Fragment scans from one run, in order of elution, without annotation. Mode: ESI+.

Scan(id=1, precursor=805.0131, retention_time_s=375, data=[(86.0979, 32), (146.9829, 73), (184.0736, 314), (185.0813, 44), (313.2668, 23), (489.2390, 43), (579.5242, 30), (599.5041, 100), (600.5091, 57), (621.4843, 999), (622.4909, 573), (645.4889, 21), (717.5958, 229), (745.4841, 741), (746.4356, 39), (746.4791, 452), (758.5684, 189), (759.5757, 210), (760.5549, 45), (760.5799, 98), (769.4794, 38), (770.4914, 33), (780.5554, 46), (781.5612, 74), (782.5612, 211), (783.5664, 35), (783.5917, 71), (784.5709, 133), (785.5564, 36), (785.5770, 52), (786.6102, 28), (802.9975, 23)])

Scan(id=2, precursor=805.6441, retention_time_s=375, data=[(146.9829, 48), (184.0741, 219), (600.5135, 67), (621.4860, 166), (622.4874, 945), (645.4927, 53), (718.5931, 67), (745.4745, 110), (746.4797, 999), (769.4819, 65), (782.5677, 189), (783.5717, 88), (802.9763, 35)])

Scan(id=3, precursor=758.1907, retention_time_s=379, data=[(86.0980, 49), (125.0002, 123), (166.0629, 32), (184.0727, 999), (184.8582, 98), (184.9644, 58), (185.0654, 80), (185.1681, 67), (478.3285, 32), (496.3401, 98), (502.3277, 45), (575.5040, 42), (756.1511, 256)])

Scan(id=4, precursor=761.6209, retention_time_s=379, data=[(125.0002, 41), (184.0736, 999), (185.0765, 499), (186.0781, 386), (187.0803, 53), (759.1422, 73)])

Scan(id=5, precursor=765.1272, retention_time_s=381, data=[(184.0743, 28), (579.5363, 234), (580.5385, 999), (623.4996, 64), (624.5054, 308)])

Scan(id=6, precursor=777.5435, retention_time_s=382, data=[(184.0744, 11), (319.1985, 11), (419.2513, 8), (443.1942, 5), (443.2558, 16), (478.3279, 151), (479.3366, 14), (490.2959, 12), (502.2572, 11), (502.3310, 217), (503.3292, 23), (509.3024, 8), (521.2980, 10), (575.5074, 71), (576.4992, 9), (605.5464, 6), (637.4324, 24), (649.4265, 56), (649.9171, 34), (664.2689, 21), (664.2996, 8), (737.4412, 30), (758.5692, 40), (759.5731, 14), (772.4957, 9), (772.5116, 7), (775.5495, 9), (777.5424, 999)])

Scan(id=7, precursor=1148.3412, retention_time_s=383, data=[(184.0724, 70), (597.4808, 35), (721.4790, 77), (758.5696, 752), (759.5764, 106), (780.5513, 999), (781.5533, 145), (1148.3346, 360)])

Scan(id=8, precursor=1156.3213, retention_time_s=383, data=[(184.0724, 22), (478.3275, 17), (502.3319, 21), (575.5032, 9), (758.5670, 195), (759.5731, 292), (760.5740, 229), (761.5723, 70), (762.5861, 11), (777.5422, 29), (778.0458, 12), (796.5240, 19), (920.5099, 7), (1028.2019, 7), (1052.7583, 14), (1076.7754, 7), (1152.5948, 8), (1153.1228, 8), (1156.3220, 999)])

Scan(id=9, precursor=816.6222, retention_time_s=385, data=[(184.0737, 139), (758.5691, 999), (816.6202, 193)])

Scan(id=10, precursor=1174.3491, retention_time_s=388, data=[(184.0728, 120), (502.3326, 20), (597.4784, 23), (623.5081, 29), (721.4666, 42), (721.5046, 23), (746.5619, 71), (747.4783, 59), (758.5735, 470), (759.5716, 168), (760.5768, 30), (780.5547, 502), (781.5508, 188), (781.6017, 29), (782.5629, 160), (783.5591, 21), (783.5781, 60), (784.5842, 711), (785.5688, 32), (785.5897, 94), (805.5483, 61), (806.5667, 878), (807.5715, 142), (808.5856, 102), (809.6099, 44), (830.5636, 37), (831.5746, 49), (832.5692, 19), (832.5895, 30), (1170.5986, 35), (1174.3518, 999)])

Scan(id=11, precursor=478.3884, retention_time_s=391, data=[(88.1130, 999), (478.3944, 571)])

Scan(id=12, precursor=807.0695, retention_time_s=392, data=[(125.0007, 26), (146.9828, 27), (184.0739, 999), (185.0770, 80), (601.5234, 43), (602.5203, 22), (623.5030, 177), (624.5048, 143), (747.4973, 176), (748.4990, 224), (784.5828, 29), (805.0080, 33)])

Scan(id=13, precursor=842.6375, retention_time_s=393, data=[(184.0738, 122), (659.5045, 22), (783.4943, 28), (784.5865, 999), (842.6355, 233)])

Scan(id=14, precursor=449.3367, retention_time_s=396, data=[(59.0637, 674), (350.3525, 15), (366.1870, 21), (414.3151, 16), (431.4300, 34), (449.3351, 999)])

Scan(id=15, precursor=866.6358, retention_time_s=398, data=[(184.0729, 126), (808.5819, 999), (866.6340, 231)])

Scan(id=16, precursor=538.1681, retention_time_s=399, data=[(111.1158, 20), (147.0680, 88), (221.0817, 21), (252.9873, 49), (253.0238, 33), (267.0324, 113), (269.0548, 36), (281.0523, 328), (282.0449, 72), (283.0474, 345), (299.0252, 44), (312.9626, 34), (312.9839, 117), (326.9668, 67), (326.9863, 40), (327.0391, 207), (328.9606, 63), (328.9866, 47), (329.0497, 49), (341.0155, 36), (343.0188, 33), (387.0454, 89), (399.0113, 31), (401.0093, 85), (401.0314, 64), (415.0435, 24), (417.0034, 31), (417.0401, 126), (503.5040, 43), (505.1015, 194), (520.5167, 103), (521.1108, 56), (521.1495, 135), (521.5272, 282), (521.5730, 35), (538.1683, 999)])

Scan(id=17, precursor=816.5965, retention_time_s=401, data=[(184.0736, 199), (757.5095, 23), (758.5711, 999), (816.5944, 782)])

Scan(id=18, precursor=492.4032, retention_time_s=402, data=[(60.0834, 29), (100.1153, 59), (101.1080, 37), (101.1197, 34), (102.1291, 999), (149.0263, 41), (167.0307, 52), (251.0461, 105), (307.1086, 160), (363.1751, 247), (419.2218, 56), (419.2356, 76), (419.2567, 43), (475.3014, 525), (492.4048, 505)])

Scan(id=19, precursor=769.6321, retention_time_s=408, data=[(184.0735, 873), (185.0762, 118), (628.5362, 236), (760.5851, 960), (761.5884, 999), (762.5908, 162), (767.1432, 33)])

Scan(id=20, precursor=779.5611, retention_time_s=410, data=[(162.9524, 7), (163.0111, 5), (184.0738, 28), (321.2007, 6), (363.1798, 7), (445.2851, 7), (447.2772, 7), (478.3311, 131), (479.3357, 8), (496.3389, 6), (501.2754, 6), (504.3481, 177), (523.3055, 8), (577.5158, 69), (580.5479, 11), (610.5393, 9), (638.5503, 20), (638.5765, 11), (651.4429, 38), (651.9495, 18), (666.2792, 33), (739.4450, 10), (739.4681, 42), (739.5023, 6), (740.4978, 7), (750.0292, 7), (760.5812, 179), (761.6121, 15), (762.5762, 10), (772.5099, 17), (777.0833, 20), (779.5580, 999)])

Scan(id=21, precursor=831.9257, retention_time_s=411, data=[(184.0735, 822), (185.0788, 129), (186.0853, 27), (603.5479, 37), (744.5840, 801), (758.5650, 42), (773.5042, 42), (773.5662, 98), (773.5850, 201), (773.6009, 103), (773.6158, 107), (798.6104, 43), (810.5600, 72), (810.6036, 793), (811.6027, 999), (811.6471, 143), (812.5773, 72), (812.6038, 81), (812.6215, 62)])

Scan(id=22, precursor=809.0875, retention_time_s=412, data=[(146.9799, 31), (184.0729, 999), (185.0763, 72), (603.5358, 44), (604.5422, 35), (625.5168, 155), (626.5235, 132), (673.5236, 39), (674.5163, 33), (723.5002, 23), (724.4872, 40), (749.5093, 155), (750.5095, 193), (760.5856, 214), (761.5858, 220), (782.5705, 230), (783.5704, 197), (784.5701, 28), (786.5966, 23), (797.5071, 33), (798.5205, 51), (806.9781, 21), (807.0646, 22), (809.0821, 125)])

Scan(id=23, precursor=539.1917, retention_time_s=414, data=[(73.0491, 41), (147.0664, 174), (148.0675, 106), (149.0642, 82), (150.0658, 24), (207.0332, 37), (208.0337, 33), (209.0313, 24), (221.0866, 53), (222.0858, 66), (223.0822, 71), (224.0830, 30), (225.0585, 24), (250.9883, 25), (265.0192, 22), (266.0204, 43), (267.0181, 58), (268.0161, 41), (281.0521, 476), (282.0521, 817), (283.0497, 923), (284.0511, 814), (326.9697, 38), (327.9677, 108), (328.9654, 171), (329.9653, 185), (341.0212, 28), (342.0181, 79), (343.0173, 105), (344.0166, 158), (416.0403, 96), (417.0348, 181), (418.0340, 510), (505.1049, 52), (506.1059, 999), (522.1384, 730)])

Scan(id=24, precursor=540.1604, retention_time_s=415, data=[(73.0490, 9), (147.0659, 40), (148.0681, 26), (149.0627, 43), (209.0297, 15), (221.0816, 15), (222.0874, 10), (223.0808, 25), (225.0639, 11), (250.9835, 8), (267.0211, 11), (281.0518, 87), (282.0527, 95), (283.0503, 387), (284.0514, 128), (285.0481, 177), (326.9714, 9), (327.9730, 17), (328.9653, 50), (329.9647, 29), (330.9641, 51), (342.0215, 11), (343.0168, 32), (344.0154, 21), (345.0182, 43), (417.0371, 47), (418.0358, 42), (419.0338, 144), (506.1031, 11), (507.1046, 290), (523.1364, 224), (540.1622, 999)])

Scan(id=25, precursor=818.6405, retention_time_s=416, data=[(184.0739, 342), (677.5485, 224), (760.5823, 999), (786.6037, 178), (810.6007, 795)])

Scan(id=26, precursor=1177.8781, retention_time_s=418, data=[(184.0738, 137), (185.0771, 21), (603.5284, 30), (749.5085, 64), (758.5973, 34), (760.5859, 281), (761.5496, 34), (761.5882, 165), (782.5641, 472), (783.5809, 105), (783.6083, 37), (786.5996, 999), (787.6051, 957), (788.6314, 34), (808.5853, 689), (809.5845, 459), (810.5886, 108), (810.6161, 20), (811.6333, 58), (1177.8696, 847)])

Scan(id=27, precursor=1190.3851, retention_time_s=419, data=[(184.0742, 57), (625.5139, 40), (749.5049, 86), (786.6010, 726), (787.6030, 156), (808.5810, 999), (809.5903, 163), (1190.3839, 320)])

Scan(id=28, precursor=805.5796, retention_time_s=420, data=[(163.0125, 5), (184.0750, 14), (443.2509, 7), (502.3301, 153), (503.3326, 13), (504.3157, 9), (506.3040, 9), (506.3618, 116), (507.3694, 14), (521.3030, 11), (603.5386, 54), (604.5315, 9), (663.4376, 49), (663.9438, 18), (664.2629, 12), (665.4528, 19), (665.9518, 11), (668.2828, 7), (765.4740, 27), (776.0407, 6), (786.5986, 31), (786.6337, 10), (787.5905, 12), (787.6206, 13), (803.0044, 7), (803.5037, 9), (805.5718, 999)])

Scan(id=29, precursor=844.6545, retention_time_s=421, data=[(184.0736, 117), (786.6014, 999), (844.6520, 193)])

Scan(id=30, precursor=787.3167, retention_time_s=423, data=[(86.0979, 35), (125.0001, 88), (184.0731, 999), (184.9620, 28), (185.0754, 320), (524.3717, 29), (525.3745, 32), (604.5378, 20), (785.0936, 154)])

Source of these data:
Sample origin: Mus musculus
Study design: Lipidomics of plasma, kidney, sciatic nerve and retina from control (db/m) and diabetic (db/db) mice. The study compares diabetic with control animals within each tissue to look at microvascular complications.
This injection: genotype: db/m; material: plasma; enos background: +/+; health: control
Title: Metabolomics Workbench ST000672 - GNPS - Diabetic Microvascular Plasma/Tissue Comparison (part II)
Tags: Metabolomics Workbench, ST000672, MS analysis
